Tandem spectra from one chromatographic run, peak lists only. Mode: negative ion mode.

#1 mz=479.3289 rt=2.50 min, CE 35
质荷比;相对强度
72.9337;10.7
126.9341;11.3
140.8978;10.1
174.1327;11.5
174.8581;11.6
199.1697;15.5
479.3293;100.0

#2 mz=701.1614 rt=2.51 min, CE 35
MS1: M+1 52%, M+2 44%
质荷比;相对强度
90.9367;42.6
97.1116;37.6
188.1631;43.9
223.0280;100.0
248.1476;39.8
254.3046;43.3
316.1776;56.2
602.5541;57.3
655.4241;50.4

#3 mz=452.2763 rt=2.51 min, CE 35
质荷比;相对强度
255.2316;10.2
396.1256;7.9
406.0138;100.0
452.2771;10.3

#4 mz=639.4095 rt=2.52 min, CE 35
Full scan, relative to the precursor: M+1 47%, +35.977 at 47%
质荷比;相对强度
150.8870;23.5
265.1982;56.3
267.2138;36.3
277.2151;33.6
293.2114;32.5
309.1874;63.8
311.2029;59.9
325.1826;40.2
327.1985;66.6
639.4079;100.0

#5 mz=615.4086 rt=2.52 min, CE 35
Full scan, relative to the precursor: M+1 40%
质荷比;相对强度
112.9572;14.6
253.2155;21.8
285.1879;44.6
327.1989;40.2
329.2133;34.0
388.1460;16.8
596.0889;17.2
615.4084;100.0

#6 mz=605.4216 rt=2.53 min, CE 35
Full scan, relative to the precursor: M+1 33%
质荷比;相对强度
100.9329;21.5
112.9847;9.4
115.9198;13.5
158.9745;26.8
279.2316;20.4
291.1952;62.3
307.1727;9.6
325.1826;100.0
597.2222;6.4
605.4223;71.8

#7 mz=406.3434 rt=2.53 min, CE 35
质荷比;相对强度
70.0628;29.6
77.9639;32.2
80.9647;46.5
97.0128;29.4
117.9369;27.0
160.8305;26.7
332.2683;100.0
343.9702;29.8
349.8181;30.7

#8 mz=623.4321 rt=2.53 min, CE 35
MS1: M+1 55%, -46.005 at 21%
质荷比;相对强度
148.8416;7.7
166.0917;8.5
222.1327;7.7
293.2109;23.7
326.1905;49.4
457.8283;9.0
623.4323;100.0

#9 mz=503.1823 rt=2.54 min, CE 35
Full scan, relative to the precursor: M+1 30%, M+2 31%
质荷比;相对强度
71.0133;10.4
90.0430;5.4
225.1848;31.9
247.0150;6.5
315.0779;14.8
330.0648;7.8
401.0788;6.2
443.1250;42.2
457.3683;9.8
503.1826;100.0

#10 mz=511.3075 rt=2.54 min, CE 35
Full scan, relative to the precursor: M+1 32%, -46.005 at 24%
质荷比;相对强度
102.9562;3.4
217.0161;13.7
225.9983;3.8
228.0140;3.3
245.0110;30.0
315.0602;6.8
333.0715;24.9
361.4395;2.5
465.1678;17.0
511.3075;100.0

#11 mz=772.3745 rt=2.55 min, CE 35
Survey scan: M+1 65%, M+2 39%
质荷比;相对强度
100.9329;68.7
158.9743;70.4
244.7468;45.6
456.4359;39.6
462.2841;79.9
513.5158;36.9
594.3819;100.0
607.1062;40.8
607.3558;39.6
726.4773;99.9

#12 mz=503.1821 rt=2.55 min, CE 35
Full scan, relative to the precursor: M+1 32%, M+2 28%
质荷比;相对强度
71.0133;26.5
114.1071;7.6
225.1850;61.0
249.0129;8.1
317.0745;10.7
332.0610;7.7
362.1447;7.4
441.1941;100.0
445.1209;13.1
459.3109;9.5

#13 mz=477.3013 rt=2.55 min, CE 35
质荷比;相对强度
84.7503;7.9
95.8401;8.7
117.7245;7.8
124.3901;8.6
124.8663;8.6
125.3118;8.2
173.4048;100.0
370.9789;10.4
447.5978;8.9

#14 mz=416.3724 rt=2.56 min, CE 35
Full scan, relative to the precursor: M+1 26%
质荷比;相对强度
96.1040;14.4
147.2924;24.5
147.3024;29.2
147.3122;54.3
147.3216;25.3
147.3319;20.8
147.3408;14.2
162.1413;15.0
173.4079;100.0
261.6133;13.8

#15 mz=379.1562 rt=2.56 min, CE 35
质荷比;相对强度
115.0040;5.1
116.9279;13.1
146.9603;39.3
174.9550;100.0
242.9420;14.8
379.1568;32.0

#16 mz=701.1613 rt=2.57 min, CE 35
质荷比;相对强度
111.0977;100.0
190.0676;73.4
223.0273;78.8
293.2646;82.8
365.3729;86.7
461.2341;85.0
474.0668;85.3
565.1787;81.0

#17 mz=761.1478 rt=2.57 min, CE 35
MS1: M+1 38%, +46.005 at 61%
质荷比;相对强度
118.9134;40.0
151.1031;42.8
162.1793;42.2
225.0061;63.0
299.0240;100.0
340.0096;54.5
389.3307;54.4
471.1034;67.1
516.4488;65.3
553.1754;63.5

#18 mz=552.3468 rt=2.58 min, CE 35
质荷比;相对强度
92.9610;14.9
112.0391;17.5
112.9850;96.9
120.9890;19.3
238.8271;19.5
409.4401;17.6
417.9136;16.5
506.1820;22.6
506.2885;100.0
526.6623;23.0

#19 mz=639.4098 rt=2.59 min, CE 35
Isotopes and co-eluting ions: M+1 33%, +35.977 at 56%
质荷比;相对强度
267.2138;55.9
293.2120;36.2
307.1721;50.0
309.1882;41.5
311.2031;100.0
325.1826;49.5
327.1989;72.7
328.6909;35.5
462.0693;32.7
639.4077;93.8

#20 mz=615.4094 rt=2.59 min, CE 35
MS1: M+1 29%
质荷比;相对强度
80.1104;23.2
95.0260;22.1
241.1987;84.6
260.3098;22.5
285.1878;100.0
327.1981;43.6
329.2143;48.9
451.7140;21.4
615.4073;98.6

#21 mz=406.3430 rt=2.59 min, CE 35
质荷比;相对强度
114.9496;27.4
114.9543;27.5
123.9461;32.4
332.2689;100.0
351.9814;27.6

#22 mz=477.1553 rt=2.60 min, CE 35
质荷比;相对强度
96.9595;63.4
139.0394;21.2
223.8672;25.0
255.3068;17.3
405.1693;100.0
426.4881;18.2
435.3441;18.3
441.1451;89.0
446.0157;19.5
477.1564;66.1

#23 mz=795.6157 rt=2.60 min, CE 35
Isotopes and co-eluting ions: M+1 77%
质荷比;相对强度
127.8568;6.1
156.0776;7.3
165.9186;6.7
263.1259;6.7
300.7878;8.2
323.3146;8.3
359.7245;7.4
372.8128;7.2
419.3510;100.0
499.4803;7.8

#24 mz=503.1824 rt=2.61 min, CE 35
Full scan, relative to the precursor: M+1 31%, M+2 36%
质荷比;相对强度
225.1854;18.8
227.0476;9.9
247.0152;15.3
315.0775;17.0
330.0658;20.1
333.0157;17.4
443.1252;38.0
481.7174;9.9
503.1826;100.0

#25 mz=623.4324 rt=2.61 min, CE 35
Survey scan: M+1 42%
质荷比;相对强度
162.1019;17.3
164.2047;15.2
179.7932;14.2
241.2030;16.0
293.2097;16.4
326.1900;99.9
395.2582;17.1
494.6852;15.9
552.6115;18.0
623.4328;100.0

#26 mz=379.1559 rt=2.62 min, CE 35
质荷比;相对强度
63.9123;6.4
116.9278;9.4
146.9603;36.9
166.1109;5.5
166.9487;5.5
174.9550;100.0
242.9422;15.1
273.9216;6.3
323.6844;6.0
379.1569;15.8

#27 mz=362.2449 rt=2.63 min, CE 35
质荷比;相对强度
61.9879;100.0
66.0580;35.8
119.0627;34.9
161.1040;35.6
169.8831;39.2
218.1189;35.7

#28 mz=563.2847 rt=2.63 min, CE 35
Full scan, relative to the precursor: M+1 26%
质荷比;相对强度
93.8722;53.1
100.9330;76.8
138.9858;54.6
140.0911;59.1
140.9300;55.6
158.9749;100.0
290.9460;72.5
353.1973;55.5

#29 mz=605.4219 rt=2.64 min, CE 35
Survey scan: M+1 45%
质荷比;相对强度
100.9329;16.1
115.9201;5.0
158.9746;18.9
242.0966;4.3
274.9108;4.0
279.2314;8.9
291.1951;52.8
307.1724;7.1
325.1827;100.0
605.4231;46.0

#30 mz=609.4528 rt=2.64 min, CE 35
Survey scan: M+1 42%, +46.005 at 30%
质荷比;相对强度
199.0671;6.5
221.0605;8.0
277.2164;9.4
279.2316;7.0
295.2263;23.2
311.2041;18.4
313.2197;9.5
329.2141;25.7
362.1496;7.1
609.4528;100.0

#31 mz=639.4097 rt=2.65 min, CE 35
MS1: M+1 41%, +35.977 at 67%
质荷比;相对强度
108.1274;48.0
156.9428;47.7
179.9728;59.6
267.2136;100.0
311.2042;60.2
325.1815;88.4
327.1971;68.7
457.0484;50.1
551.7849;59.0
571.4301;69.7

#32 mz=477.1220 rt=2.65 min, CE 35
质荷比;相对强度
79.8887;25.0
96.9362;27.7
96.9596;39.1
165.1207;25.1
241.7577;26.4
254.1739;28.2
405.1689;100.0
417.3352;61.4
441.1462;93.2
477.1217;46.4

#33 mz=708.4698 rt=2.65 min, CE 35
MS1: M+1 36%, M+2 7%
质荷比;相对强度
96.9598;3.8
115.9902;0.8
123.8507;0.8
177.1229;0.9
207.1628;1.0
663.4479;5.1
708.4692;100.0

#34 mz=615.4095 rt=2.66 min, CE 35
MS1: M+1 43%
质荷比;相对强度
103.0330;16.8
190.1165;18.2
241.1981;100.0
246.9232;17.9
267.2140;19.1
285.1879;45.1
311.2030;20.2
327.1987;30.9
329.2139;26.1
615.4081;85.5

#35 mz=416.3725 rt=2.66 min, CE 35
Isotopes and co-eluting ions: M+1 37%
质荷比;相对强度
77.9740;31.4
84.0085;100.0
135.1648;40.7
151.0145;35.3
156.0011;36.3
171.1962;31.1
364.0205;34.0

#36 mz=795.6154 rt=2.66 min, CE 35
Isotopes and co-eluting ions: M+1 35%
质荷比;相对强度
104.8497;5.2
125.9784;7.0
137.0279;6.6
176.1347;8.8
229.1445;7.8
324.1343;8.1
371.1486;8.5
419.3511;100.0
492.5236;8.3
725.6416;10.2

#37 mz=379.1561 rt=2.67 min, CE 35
质荷比;相对强度
137.0406;6.1
146.9603;31.3
174.9552;100.0
242.9423;16.5
250.2501;6.6
266.7421;6.7
303.1655;6.1
359.1436;5.6
376.3308;6.7
379.1581;9.8

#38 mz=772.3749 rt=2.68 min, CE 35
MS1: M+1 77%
质荷比;相对强度
100.9330;77.5
115.9199;53.8
158.9744;100.0
315.3745;25.9
425.8769;21.6
441.7130;21.8
462.2849;36.0
594.3835;34.0
648.8531;23.6
726.4774;34.8

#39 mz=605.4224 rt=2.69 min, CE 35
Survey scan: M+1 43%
质荷比;相对强度
100.9330;41.8
115.9200;26.4
158.9746;37.3
279.2309;13.2
291.1953;39.4
325.1825;100.0
501.3082;8.7
507.1222;12.4
563.4656;14.0
605.4221;44.3

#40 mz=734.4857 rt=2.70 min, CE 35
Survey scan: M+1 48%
质荷比;相对强度
96.9595;3.5
177.8097;3.3
207.2262;3.5
323.3089;3.8
335.6822;4.2
368.8781;3.8
422.6547;4.5
634.4957;4.5
689.4631;8.4
734.4855;100.0

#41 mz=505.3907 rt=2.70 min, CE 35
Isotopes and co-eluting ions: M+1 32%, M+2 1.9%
质荷比;相对强度
96.9594;10.4
164.9264;1.1
208.2216;0.6
459.3846;0.7
505.3911;100.0

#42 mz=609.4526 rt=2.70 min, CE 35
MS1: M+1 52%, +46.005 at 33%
质荷比;相对强度
197.9393;10.7
215.1092;9.3
255.2320;19.8
295.2266;21.3
311.2035;10.8
313.2197;18.7
329.2125;15.5
377.9746;9.2
424.9466;9.9
609.4531;100.0

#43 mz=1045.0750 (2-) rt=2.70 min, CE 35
质荷比;相对强度
173.4047;100.0
374.6302;6.8
442.7776;6.4
598.0770;6.7
714.3370;9.5
714.8362;9.5
824.8811;7.2
889.5120;12.4
911.5214;9.5
1997.4469;7.1

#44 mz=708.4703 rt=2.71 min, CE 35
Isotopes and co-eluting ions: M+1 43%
质荷比;相对强度
99.9073;3.7
146.9068;3.8
192.1235;3.8
242.1935;3.5
405.9199;4.0
430.1608;4.1
610.6932;3.7
663.4528;7.0
684.9776;3.8
708.4753;100.0

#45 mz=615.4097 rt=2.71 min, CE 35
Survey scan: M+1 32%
质荷比;相对强度
88.8636;31.9
150.0259;35.1
166.9314;33.2
218.0518;30.6
241.1985;90.5
276.9734;39.1
285.1882;75.1
334.1660;31.3
417.1568;35.4
615.4110;100.0

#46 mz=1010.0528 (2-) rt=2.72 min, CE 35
质荷比;相对强度
173.3984;13.4
173.4075;100.0
188.5523;7.5
693.3325;9.5
803.8736;9.0
854.4945;16.1
874.2654;7.9
945.7231;7.0
1254.1571;6.7
1486.1855;7.4

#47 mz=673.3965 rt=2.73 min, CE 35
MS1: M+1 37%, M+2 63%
质荷比;相对强度
85.9192;29.9
100.9331;34.4
122.9455;34.1
124.9262;30.6
282.7064;39.0
311.2038;100.0
327.1982;63.6
345.1904;55.2
361.1873;47.2

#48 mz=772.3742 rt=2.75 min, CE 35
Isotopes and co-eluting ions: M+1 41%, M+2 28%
质荷比;相对强度
100.9330;84.3
115.9200;40.9
158.9745;100.0
199.7814;23.7
430.9711;26.8
452.1270;24.4
594.3802;63.4
596.8521;22.6
696.9853;26.3
726.4802;27.7

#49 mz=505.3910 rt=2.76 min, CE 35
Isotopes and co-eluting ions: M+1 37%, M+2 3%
质荷比;相对强度
89.9202;0.5
96.9593;7.2
99.0294;0.6
164.9262;0.6
174.9544;0.8
505.3909;100.0

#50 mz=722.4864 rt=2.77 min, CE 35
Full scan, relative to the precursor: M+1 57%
质荷比;相对强度
96.0450;2.2
100.9331;3.0
143.8548;2.3
165.1778;2.2
326.7090;2.4
347.7021;2.5
465.9633;2.9
677.4576;5.5
697.9302;2.7
722.4847;100.0

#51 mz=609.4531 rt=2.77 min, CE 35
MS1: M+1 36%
质荷比;相对强度
255.2316;24.2
279.2308;16.4
295.2271;24.5
311.2033;18.4
329.2144;17.1
344.7761;10.0
393.3260;20.6
437.3169;11.8
438.3535;10.4
609.4539;100.0

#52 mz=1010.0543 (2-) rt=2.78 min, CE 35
质荷比;相对强度
173.4001;42.3
173.4096;100.0
439.2286;31.5
551.2655;33.7
693.3295;28.9
803.8699;35.4
824.4792;57.1
854.4900;48.0
854.9992;43.0
965.5385;30.2

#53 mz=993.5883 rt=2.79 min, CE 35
质荷比;相对强度
134.1262;17.0
174.0499;19.8
355.7545;27.5
395.2419;100.0
643.3654;26.2
672.8232;25.9
984.8716;27.3

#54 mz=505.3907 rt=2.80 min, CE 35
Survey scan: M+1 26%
质荷比;相对强度
96.9594;8.8
161.9711;1.5
164.9258;1.6
225.1846;1.6
227.2007;1.8
330.3049;1.5
363.3129;1.3
383.6984;1.7
459.3459;1.6
505.3903;100.0

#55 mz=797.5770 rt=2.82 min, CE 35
质荷比;相对强度
96.9596;7.8
103.9223;6.3
154.9194;7.6
183.1841;9.0
234.2585;8.1
305.9300;7.8
314.0116;9.3
465.3022;100.0
657.6104;10.2
751.5557;10.9

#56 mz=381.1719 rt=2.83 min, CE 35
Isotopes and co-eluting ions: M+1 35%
质荷比;相对强度
99.9251;16.3
100.9331;8.0
116.9278;47.6
120.9123;6.4
122.8821;5.7
176.9002;7.3
244.8867;12.4
305.2030;6.3
337.1821;6.4
381.1720;100.0

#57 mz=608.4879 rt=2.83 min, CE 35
质荷比;相对强度
171.1019;38.2
208.0442;29.6
209.9303;30.3
245.8478;31.1
246.0662;31.2
374.0252;30.2
440.1196;35.0
446.3622;34.5
467.2763;31.7
608.4844;100.0

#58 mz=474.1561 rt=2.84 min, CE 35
质荷比;相对强度
355.3577;18.7
396.6989;15.8
416.7779;16.5
474.1559;100.0

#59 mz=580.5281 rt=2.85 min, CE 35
质荷比;相对强度
99.0761;7.6
106.9004;7.3
118.1335;7.4
131.0036;8.0
203.9440;8.4
281.2470;34.6
298.2730;12.3
386.8090;10.2
580.5296;100.0

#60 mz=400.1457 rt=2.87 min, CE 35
质荷比;相对强度
81.8910;78.8
109.0660;74.4
400.1450;100.0

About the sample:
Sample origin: Homo sapiens
Acquired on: Obitrap ID-X Tribrid
This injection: clinical group: deceased body donor; material: tibial bone; time: 219 days post-mortem; decomposition stage: Skeletonised; method: HILIC, negative ESI, metabolomics
Data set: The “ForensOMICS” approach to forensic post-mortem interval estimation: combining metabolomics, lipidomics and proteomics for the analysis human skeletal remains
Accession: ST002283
